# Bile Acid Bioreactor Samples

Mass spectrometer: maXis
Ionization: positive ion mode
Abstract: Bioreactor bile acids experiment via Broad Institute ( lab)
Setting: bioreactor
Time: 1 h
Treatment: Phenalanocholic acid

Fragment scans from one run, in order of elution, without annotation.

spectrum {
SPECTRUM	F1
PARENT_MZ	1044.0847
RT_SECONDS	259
245.1136; 100%
246.1173; 7%
373.1750; 28%
486.2792; 5%
583.3187; 9%
584.3186; 7%
827.4228; 20%
828.4279; 8%
927.4909; 5%
963.3518; 7%
1040.5140; 5%
}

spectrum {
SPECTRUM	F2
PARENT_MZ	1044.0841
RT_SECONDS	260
245.1151; 100%
246.1163; 7%
373.1707; 13%
583.3298; 7%
584.3264; 3%
827.4305; 34%
828.4391; 13%
829.4325; 6%
927.4974; 4%
}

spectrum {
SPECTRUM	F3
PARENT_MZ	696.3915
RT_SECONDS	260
200.1378; 28%
227.1015; 5%
228.1322; 13%
230.1144; 5%
245.1129; 100%
246.1190; 9%
342.1807; 9%
344.1826; 10%
373.1913; 7%
455.2654; 6%
472.2886; 4%
583.3221; 22%
584.3394; 10%
682.3987; 6%
}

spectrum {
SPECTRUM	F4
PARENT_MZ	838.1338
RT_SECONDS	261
245.1128; 100%
246.1158; 25%
342.1753; 7%
344.1766; 6%
583.3229; 25%
584.3246; 5%
635.3500; 9%
638.3618; 8%
644.0033; 6%
653.3591; 19%
654.3778; 10%
682.3866; 5%
827.4422; 5%
828.4367; 5%
}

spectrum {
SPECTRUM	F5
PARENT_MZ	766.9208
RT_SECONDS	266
199.1071; 13%
227.1011; 9%
230.1138; 8%
245.1164; 19%
344.1829; 100%
345.1829; 11%
409.2063; 27%
480.2813; 22%
508.2746; 68%
509.2708; 24%
583.3218; 35%
584.3214; 13%
607.3499; 51%
608.3414; 17%
}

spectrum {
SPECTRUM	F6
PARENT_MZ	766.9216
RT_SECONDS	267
169.1333; 11%
227.1046; 21%
344.1848; 100%
345.1904; 25%
381.2109; 19%
409.2084; 41%
410.2104; 11%
480.2808; 22%
508.2764; 99%
509.2766; 26%
583.3244; 44%
584.3290; 23%
607.3445; 51%
608.3450; 23%
}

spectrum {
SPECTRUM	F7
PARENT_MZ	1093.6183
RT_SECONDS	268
118.0858; 5%
191.0913; 4%
245.1084; 6%
247.1329; 5%
344.1816; 100%
345.1988; 10%
355.1563; 5%
368.1712; 6%
472.2454; 18%
585.3294; 6%
926.5017; 35%
927.5278; 15%
996.3745; 6%
1019.6923; 5%
}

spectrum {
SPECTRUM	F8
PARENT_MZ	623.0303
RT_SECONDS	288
331.9561; 13%
351.9626; 6%
393.9704; 21%
413.9756; 11%
415.9738; 16%
455.9886; 15%
457.9832; 6%
475.9940; 20%
477.9890; 36%
478.9863; 6%
540.0058; 86%
541.0078; 11%
558.0170; 28%
623.0316; 100%
}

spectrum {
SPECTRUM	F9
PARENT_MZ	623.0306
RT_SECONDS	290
289.9428; 7%
331.9525; 8%
351.9598; 6%
393.9698; 22%
413.9768; 16%
415.9716; 14%
455.9858; 22%
457.9839; 6%
475.9946; 17%
477.9888; 40%
540.0063; 100%
541.0085; 15%
558.0179; 35%
623.0319; 95%
}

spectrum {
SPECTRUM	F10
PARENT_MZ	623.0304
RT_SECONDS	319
289.9429; 6%
331.9558; 7%
351.9586; 7%
393.9716; 22%
413.9759; 16%
415.9722; 13%
455.9892; 18%
475.9914; 21%
477.9900; 39%
478.9942; 9%
540.0067; 100%
541.0087; 11%
558.0157; 32%
623.0331; 92%
}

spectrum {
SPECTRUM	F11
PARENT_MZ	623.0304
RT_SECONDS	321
331.9524; 9%
351.9618; 7%
393.9719; 19%
413.9763; 15%
415.9711; 15%
455.9879; 18%
457.9827; 8%
475.9930; 22%
477.9896; 43%
478.9897; 9%
540.0060; 100%
541.0082; 14%
558.0176; 34%
623.0310; 92%
}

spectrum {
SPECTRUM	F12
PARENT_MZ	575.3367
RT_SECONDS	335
120.0792; 7%
166.0845; 30%
319.2379; 9%
337.2505; 46%
338.2549; 17%
413.2649; 5%
502.3288; 100%
503.3306; 46%
504.3320; 11%
520.3395; 41%
521.3456; 20%
538.3493; 17%
556.3593; 11%
557.3583; 6%
}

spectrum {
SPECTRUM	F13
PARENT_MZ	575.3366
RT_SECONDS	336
120.0825; 6%
166.0861; 38%
209.1312; 5%
319.2407; 8%
337.2520; 34%
338.2519; 7%
502.3303; 100%
503.3344; 39%
504.3435; 9%
520.3431; 30%
521.3474; 9%
522.3572; 4%
538.3508; 8%
556.3619; 5%
}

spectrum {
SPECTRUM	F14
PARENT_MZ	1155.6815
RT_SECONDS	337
155.0743; 3%
205.1088; 6%
502.3309; 7%
578.3365; 6%
595.3235; 3%
596.3267; 4%
600.3296; 100%
601.3287; 21%
602.3170; 6%
612.3146; 4%
1151.6561; 4%
1155.6838; 18%
}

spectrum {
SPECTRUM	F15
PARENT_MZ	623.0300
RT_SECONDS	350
289.9434; 8%
331.9524; 10%
351.9585; 7%
393.9708; 18%
413.9789; 11%
415.9702; 17%
455.9872; 18%
457.9833; 5%
475.9920; 15%
477.9872; 36%
540.0041; 100%
541.0098; 11%
558.0164; 34%
623.0310; 93%
}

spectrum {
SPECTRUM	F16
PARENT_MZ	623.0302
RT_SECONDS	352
289.9444; 8%
331.9533; 10%
351.9628; 9%
393.9728; 18%
413.9759; 13%
415.9727; 14%
455.9889; 17%
475.9932; 22%
477.9900; 35%
540.0073; 100%
541.0097; 10%
558.0168; 29%
559.0184; 6%
623.0330; 96%
}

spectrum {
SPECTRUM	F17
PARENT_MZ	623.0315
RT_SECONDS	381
289.9429; 7%
331.9539; 8%
351.9621; 5%
393.9701; 17%
413.9761; 11%
415.9716; 9%
455.9884; 15%
457.9846; 5%
475.9934; 18%
477.9906; 34%
540.0048; 83%
541.0091; 11%
558.0172; 30%
623.0333; 100%
}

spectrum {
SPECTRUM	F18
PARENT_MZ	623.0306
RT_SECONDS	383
291.9414; 7%
331.9544; 7%
351.9608; 6%
393.9714; 14%
413.9768; 13%
415.9754; 11%
455.9888; 15%
457.9874; 7%
475.9948; 21%
477.9881; 43%
540.0062; 100%
541.0065; 11%
558.0147; 30%
623.0315; 96%
}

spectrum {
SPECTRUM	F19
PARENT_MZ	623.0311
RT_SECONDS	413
289.9450; 7%
331.9538; 9%
351.9597; 8%
393.9692; 19%
413.9779; 14%
415.9751; 11%
455.9887; 19%
457.9851; 8%
475.9928; 22%
477.9894; 39%
540.0063; 95%
541.0106; 12%
558.0192; 35%
623.0326; 100%
}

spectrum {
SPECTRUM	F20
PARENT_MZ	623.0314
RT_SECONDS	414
289.9451; 8%
331.9546; 8%
351.9606; 9%
393.9714; 16%
413.9753; 11%
415.9718; 13%
455.9852; 18%
457.9789; 7%
475.9916; 21%
477.9879; 46%
540.0052; 96%
541.0112; 11%
558.0176; 34%
623.0312; 100%
}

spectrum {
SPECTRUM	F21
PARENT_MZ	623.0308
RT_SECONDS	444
331.9517; 12%
351.9598; 9%
353.9564; 5%
393.9714; 19%
413.9752; 13%
415.9726; 12%
455.9904; 17%
457.9842; 6%
475.9934; 22%
477.9904; 36%
540.0052; 94%
541.0109; 11%
558.0177; 38%
623.0321; 100%
}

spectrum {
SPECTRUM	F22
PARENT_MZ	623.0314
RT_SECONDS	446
331.9545; 13%
351.9607; 9%
393.9700; 20%
413.9782; 13%
415.9739; 15%
455.9859; 19%
457.9895; 6%
475.9928; 14%
477.9892; 31%
478.9807; 8%
540.0063; 100%
541.0085; 11%
558.0192; 26%
623.0314; 91%
}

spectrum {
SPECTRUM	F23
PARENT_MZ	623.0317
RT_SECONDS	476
289.9445; 8%
309.9506; 8%
331.9563; 12%
353.9551; 7%
393.9709; 21%
413.9757; 14%
415.9749; 16%
455.9879; 15%
475.9947; 18%
477.9865; 42%
540.0060; 100%
541.0103; 14%
558.0178; 35%
623.0317; 96%
}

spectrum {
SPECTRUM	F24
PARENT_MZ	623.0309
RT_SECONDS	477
289.9439; 8%
331.9511; 12%
351.9630; 11%
393.9695; 16%
413.9779; 17%
415.9718; 14%
455.9885; 16%
457.9842; 6%
475.9927; 20%
477.9903; 37%
540.0060; 100%
541.0123; 13%
558.0151; 32%
623.0307; 94%
}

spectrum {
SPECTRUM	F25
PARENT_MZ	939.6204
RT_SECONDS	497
255.9411; 4%
939.6176; 100%
}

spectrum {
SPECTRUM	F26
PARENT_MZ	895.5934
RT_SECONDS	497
226.9511; 4%
895.5963; 100%
}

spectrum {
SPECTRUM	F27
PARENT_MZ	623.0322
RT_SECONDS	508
331.9538; 7%
351.9671; 8%
353.9548; 6%
393.9700; 23%
395.9679; 5%
413.9768; 7%
415.9731; 14%
455.9879; 16%
475.9919; 18%
477.9890; 28%
540.0074; 93%
541.0101; 12%
558.0142; 29%
623.0347; 100%
}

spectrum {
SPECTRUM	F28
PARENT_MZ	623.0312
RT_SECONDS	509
248.9825; 6%
289.9457; 7%
331.9507; 6%
373.9662; 7%
393.9714; 15%
413.9789; 9%
415.9767; 16%
455.9869; 21%
475.9964; 20%
477.9921; 42%
540.0090; 81%
541.0098; 9%
558.0173; 30%
623.0342; 100%
}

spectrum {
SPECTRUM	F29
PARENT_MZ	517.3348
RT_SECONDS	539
133.0836; 4%
177.1157; 4%
311.2936; 29%
312.2986; 10%
476.1991; 4%
517.3361; 100%
}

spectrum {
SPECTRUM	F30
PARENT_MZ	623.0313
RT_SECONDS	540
289.9443; 9%
331.9543; 14%
373.9632; 7%
393.9720; 16%
413.9780; 14%
415.9736; 17%
455.9890; 13%
457.9836; 10%
475.9929; 19%
477.9876; 23%
540.0066; 78%
541.0076; 11%
558.0226; 18%
623.0314; 100%
}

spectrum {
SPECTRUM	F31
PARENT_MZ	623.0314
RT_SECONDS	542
287.9453; 7%
289.9444; 10%
331.9564; 14%
393.9733; 22%
413.9784; 12%
415.9713; 13%
455.9880; 22%
457.9842; 6%
475.9927; 26%
477.9890; 35%
540.0066; 100%
541.0075; 15%
558.0154; 38%
623.0344; 98%
}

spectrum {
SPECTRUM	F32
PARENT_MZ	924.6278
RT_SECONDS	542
312.2976; 4%
644.0027; 5%
882.9792; 5%
922.0164; 12%
924.6328; 100%
}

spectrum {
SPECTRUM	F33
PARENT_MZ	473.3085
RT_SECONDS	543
137.1330; 44%
200.9513; 25%
232.9076; 19%
311.2987; 57%
312.2941; 55%
473.3102; 100%
}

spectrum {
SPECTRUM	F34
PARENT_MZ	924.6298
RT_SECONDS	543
311.2978; 1%
312.2929; 1%
313.2990; 2%
687.0421; 1%
921.9858; 2%
922.0325; 3%
923.0167; 1%
924.6298; 100%
}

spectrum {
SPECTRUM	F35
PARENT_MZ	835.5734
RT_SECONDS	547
312.2954; 1%
835.5752; 100%
}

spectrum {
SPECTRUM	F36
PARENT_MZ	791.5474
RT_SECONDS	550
311.2950; 1%
791.5489; 100%
}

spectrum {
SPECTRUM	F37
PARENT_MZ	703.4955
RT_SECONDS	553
703.4952; 100%
}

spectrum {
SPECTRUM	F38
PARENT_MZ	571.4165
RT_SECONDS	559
284.8147; 3%
571.4190; 100%
}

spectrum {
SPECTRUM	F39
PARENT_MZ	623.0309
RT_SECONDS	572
331.9532; 12%
351.9556; 7%
353.9599; 7%
393.9712; 19%
413.9822; 12%
415.9710; 14%
455.9857; 11%
457.9883; 5%
475.9936; 21%
477.9902; 36%
540.0065; 86%
541.0070; 15%
558.0152; 30%
623.0330; 100%
}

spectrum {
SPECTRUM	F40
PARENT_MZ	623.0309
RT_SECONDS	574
331.9541; 10%
351.9576; 8%
393.9707; 21%
413.9767; 12%
415.9716; 10%
455.9869; 17%
457.9829; 7%
475.9916; 19%
477.9871; 38%
540.0055; 100%
541.0099; 7%
558.0161; 32%
559.0131; 5%
623.0317; 91%
}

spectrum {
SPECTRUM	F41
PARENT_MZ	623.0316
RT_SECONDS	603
289.9418; 6%
331.9555; 7%
353.9546; 6%
393.9714; 17%
413.9773; 10%
415.9720; 11%
455.9877; 20%
457.9803; 7%
475.9926; 21%
477.9898; 38%
540.0065; 100%
541.0111; 13%
558.0198; 34%
623.0336; 96%
}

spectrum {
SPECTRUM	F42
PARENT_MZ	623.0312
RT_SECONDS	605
289.9470; 6%
331.9547; 9%
351.9588; 7%
353.9583; 5%
393.9702; 16%
413.9765; 13%
415.9700; 13%
455.9866; 17%
475.9946; 15%
477.9893; 44%
540.0062; 100%
541.0080; 14%
558.0162; 30%
623.0330; 92%
}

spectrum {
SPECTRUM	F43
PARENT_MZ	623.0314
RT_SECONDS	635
331.9539; 5%
351.9567; 7%
393.9689; 16%
413.9775; 12%
415.9729; 15%
455.9893; 17%
457.9836; 9%
475.9945; 20%
477.9890; 36%
478.9872; 6%
540.0066; 87%
541.0134; 14%
558.0164; 31%
623.0323; 100%
}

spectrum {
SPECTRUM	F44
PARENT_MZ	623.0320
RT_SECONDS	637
291.9393; 4%
331.9527; 11%
351.9590; 6%
353.9582; 5%
393.9691; 20%
413.9761; 12%
415.9736; 13%
455.9880; 16%
475.9935; 19%
477.9911; 36%
540.0059; 89%
541.0082; 10%
558.0168; 31%
623.0326; 100%
}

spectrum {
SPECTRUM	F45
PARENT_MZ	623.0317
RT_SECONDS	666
331.9554; 8%
351.9588; 6%
353.9542; 6%
393.9698; 17%
413.9764; 13%
415.9712; 16%
455.9878; 19%
475.9920; 19%
477.9874; 33%
478.9923; 6%
540.0068; 98%
541.0092; 11%
558.0173; 28%
623.0306; 100%
}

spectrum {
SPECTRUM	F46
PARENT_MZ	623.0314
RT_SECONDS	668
289.9432; 8%
331.9526; 12%
351.9604; 9%
393.9704; 24%
413.9766; 15%
415.9702; 12%
455.9870; 21%
457.9850; 9%
475.9941; 23%
477.9894; 42%
540.0064; 100%
541.0041; 9%
558.0170; 34%
623.0312; 98%
}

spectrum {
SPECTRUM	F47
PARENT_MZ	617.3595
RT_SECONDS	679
135.9738; 11%
205.1594; 19%
219.1758; 100%
220.1760; 55%
241.0399; 11%
291.1273; 18%
336.1201; 62%
338.1205; 28%
354.1326; 11%
355.1370; 12%
444.3305; 11%
478.7672; 14%
582.3356; 10%
615.5782; 25%
}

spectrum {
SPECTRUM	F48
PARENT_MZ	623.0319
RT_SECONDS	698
331.9504; 10%
351.9642; 13%
393.9731; 29%
395.9655; 8%
413.9743; 14%
415.9718; 18%
416.9564; 9%
455.9869; 18%
457.9905; 13%
475.9992; 14%
477.9839; 44%
540.0017; 89%
558.0164; 34%
623.0329; 100%
}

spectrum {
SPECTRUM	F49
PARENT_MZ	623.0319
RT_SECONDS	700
267.9417; 9%
291.9332; 10%
311.9466; 13%
331.9557; 18%
393.9682; 29%
415.9695; 16%
455.9939; 12%
475.9939; 18%
477.9899; 38%
540.0039; 100%
541.0079; 15%
558.0137; 26%
621.4064; 9%
623.0357; 69%
}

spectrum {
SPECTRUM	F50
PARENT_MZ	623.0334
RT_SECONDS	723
179.9796; 21%
271.0070; 22%
289.0904; 21%
311.9564; 19%
334.9341; 18%
393.9771; 33%
413.9696; 23%
477.9919; 25%
539.9446; 22%
540.0007; 59%
541.0074; 20%
558.0005; 48%
623.0390; 100%
}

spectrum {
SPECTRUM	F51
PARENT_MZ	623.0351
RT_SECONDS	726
135.0024; 47%
393.9724; 56%
540.0053; 100%
}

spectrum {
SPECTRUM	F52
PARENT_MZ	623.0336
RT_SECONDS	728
158.9594; 22%
159.9920; 21%
210.0387; 21%
216.9173; 23%
218.9219; 22%
246.9198; 22%
393.9775; 29%
413.9721; 32%
415.9742; 22%
455.9823; 34%
487.9924; 22%
540.0031; 99%
558.0204; 43%
623.0355; 100%
}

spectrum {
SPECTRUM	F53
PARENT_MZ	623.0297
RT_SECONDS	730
133.9730; 26%
170.0312; 37%
192.9471; 28%
282.1176; 26%
287.9545; 32%
351.0367; 28%
476.0003; 44%
477.9847; 37%
540.0021; 84%
558.0063; 41%
621.4049; 58%
623.0364; 100%
}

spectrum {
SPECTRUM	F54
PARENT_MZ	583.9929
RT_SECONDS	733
80.9467; 10%
107.9661; 9%
140.9741; 7%
158.9618; 25%
162.0481; 18%
172.0321; 8%
176.0662; 100%
177.0665; 8%
213.0142; 9%
226.9519; 7%
245.1058; 7%
427.1540; 7%
450.9958; 11%
581.3977; 9%
}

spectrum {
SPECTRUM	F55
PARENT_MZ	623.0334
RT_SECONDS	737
133.9796; 34%
164.0299; 27%
227.9232; 24%
232.9762; 25%
268.9981; 26%
269.9417; 28%
300.8875; 26%
540.0138; 100%
558.0307; 25%
621.3914; 30%
623.0363; 76%
}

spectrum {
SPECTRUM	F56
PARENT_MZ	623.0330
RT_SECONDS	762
140.9711; 23%
148.9791; 23%
217.0807; 21%
331.9414; 25%
455.9807; 21%
540.0085; 26%
558.0092; 25%
558.0444; 49%
560.0234; 24%
621.4441; 26%
623.0357; 100%
}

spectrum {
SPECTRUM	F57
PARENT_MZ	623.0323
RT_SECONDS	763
176.0679; 39%
217.0831; 52%
226.9529; 74%
257.0100; 42%
289.9441; 42%
289.9626; 44%
372.9983; 48%
415.9633; 40%
455.9881; 38%
477.9929; 44%
540.0021; 100%
621.3475; 42%
621.4022; 90%
623.0313; 88%
}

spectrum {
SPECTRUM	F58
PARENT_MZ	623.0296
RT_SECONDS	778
125.9922; 17%
128.9502; 12%
135.0025; 17%
176.0688; 14%
186.9663; 14%
393.9728; 12%
456.9857; 13%
477.9880; 29%
540.0009; 100%
621.3953; 14%
623.0354; 36%
}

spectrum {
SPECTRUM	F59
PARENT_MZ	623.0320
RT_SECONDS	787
158.9618; 18%
216.9288; 9%
331.9489; 9%
352.9901; 10%
393.9701; 19%
413.9731; 12%
415.9681; 12%
455.9871; 19%
476.0016; 19%
477.9981; 39%
540.0068; 100%
541.0071; 16%
558.0206; 20%
623.0296; 89%
}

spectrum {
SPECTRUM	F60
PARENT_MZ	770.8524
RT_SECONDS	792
90.9753; 3%
158.9632; 9%
195.0029; 7%
200.9508; 6%
226.9509; 100%
277.0434; 3%
294.9379; 17%
362.9266; 37%
363.9317; 3%
430.9141; 24%
498.8947; 5%
566.8890; 5%
634.8614; 3%
}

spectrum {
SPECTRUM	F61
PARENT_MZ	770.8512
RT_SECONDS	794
158.9648; 9%
226.9517; 100%
227.9531; 3%
228.9572; 5%
294.9358; 7%
362.9260; 45%
363.9357; 4%
430.9127; 24%
634.8777; 5%
}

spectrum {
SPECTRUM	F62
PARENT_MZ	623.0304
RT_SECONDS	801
289.9439; 7%
331.9539; 14%
351.9599; 6%
393.9694; 24%
413.9770; 15%
415.9745; 18%
455.9884; 14%
457.9785; 7%
475.9980; 21%
477.9919; 41%
540.0065; 100%
541.0054; 16%
558.0171; 31%
623.0318; 94%
}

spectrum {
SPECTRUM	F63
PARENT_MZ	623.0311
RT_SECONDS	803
290.0083; 5%
291.9380; 5%
331.9565; 6%
393.9695; 17%
395.9659; 6%
413.9751; 13%
415.9746; 9%
455.9860; 18%
475.9961; 24%
477.9879; 35%
540.0066; 76%
541.0079; 6%
558.0174; 28%
623.0321; 100%
}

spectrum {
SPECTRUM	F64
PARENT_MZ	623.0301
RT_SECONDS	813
331.9532; 12%
351.9608; 11%
353.9565; 6%
393.9722; 26%
413.9755; 16%
415.9720; 18%
455.9888; 25%
457.9830; 9%
475.9939; 22%
477.9897; 47%
540.0074; 100%
541.0081; 15%
558.0167; 35%
623.0325; 99%
}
